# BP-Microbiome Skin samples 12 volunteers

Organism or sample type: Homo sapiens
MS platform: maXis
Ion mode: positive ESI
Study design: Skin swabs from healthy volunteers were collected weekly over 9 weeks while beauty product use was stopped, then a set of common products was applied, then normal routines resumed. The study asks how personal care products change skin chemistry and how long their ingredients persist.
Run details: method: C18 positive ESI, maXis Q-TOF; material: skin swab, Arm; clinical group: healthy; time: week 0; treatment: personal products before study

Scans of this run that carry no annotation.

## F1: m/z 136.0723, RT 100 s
Product m/z, Rel. Int.
124.0325, 45
136.0732, 100

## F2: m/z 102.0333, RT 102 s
Product m/z, Rel. Int.
79.0198, 100
88.2706, 10
88.5233, 47
90.5243, 48
99.5293, 50
99.5686, 15

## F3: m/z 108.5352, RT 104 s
Product m/z, Rel. Int.
87.0023, 83
96.0103, 100
99.0061, 14
99.9897, 19
107.0188, 55

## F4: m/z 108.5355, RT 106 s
Product m/z, Rel. Int.
86.0011, 11
87.0060, 100
95.0081, 63
96.0066, 52
97.0242, 58
98.0136, 50
98.8518, 20
99.0120, 54
99.9896, 15

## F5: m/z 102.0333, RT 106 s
Product m/z, Rel. Int.
88.0355, 77
97.0254, 100

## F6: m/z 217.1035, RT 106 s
Product m/z, Rel. Int.
95.0488, 33
116.0317, 5
133.9262, 34
159.9702, 55
173.0007, 40
174.9725, 14
176.0128, 58
195.9490, 55
202.0220, 46
209.0298, 34
217.1053, 100

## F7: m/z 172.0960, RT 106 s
Product m/z, Rel. Int.
101.9432, 77
109.1039, 50
123.0779, 91
127.0752, 58
130.0029, 77
130.9703, 64
131.9276, 80
135.1136, 91
145.0242, 80
150.0149, 86
150.0343, 100
153.1231, 83
155.0652, 28
172.0945, 58

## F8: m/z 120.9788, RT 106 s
Product m/z, Rel. Int.
85.0818, 23
88.0279, 88
102.9694, 85
106.0317, 100

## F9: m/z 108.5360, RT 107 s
Product m/z, Rel. Int.
77.9963, 56
87.0035, 100
88.0204, 82
93.8894, 21
98.9665, 21

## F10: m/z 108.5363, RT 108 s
Product m/z, Rel. Int.
84.0307, 77
87.0143, 74
90.9465, 100
98.0117, 17
99.9022, 26

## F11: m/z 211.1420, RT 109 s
Product m/z, Rel. Int.
98.0865, 34
109.9236, 59
125.9840, 86
130.0858, 84
133.0998, 100
149.0353, 95
153.0911, 92
162.0032, 50
169.0827, 55
170.9724, 62
171.1128, 51
175.0962, 45
192.0635, 55
194.9561, 67
195.1208, 82
211.1408, 78

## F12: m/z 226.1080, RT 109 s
Product m/z, Rel. Int.
122.8751, 100
130.0846, 74
143.9943, 82
144.9644, 72
161.9754, 78
163.1489, 85
181.9461, 42
182.0936, 29
185.0212, 57
190.9987, 97
199.0353, 77
204.9628, 91
222.9555, 31
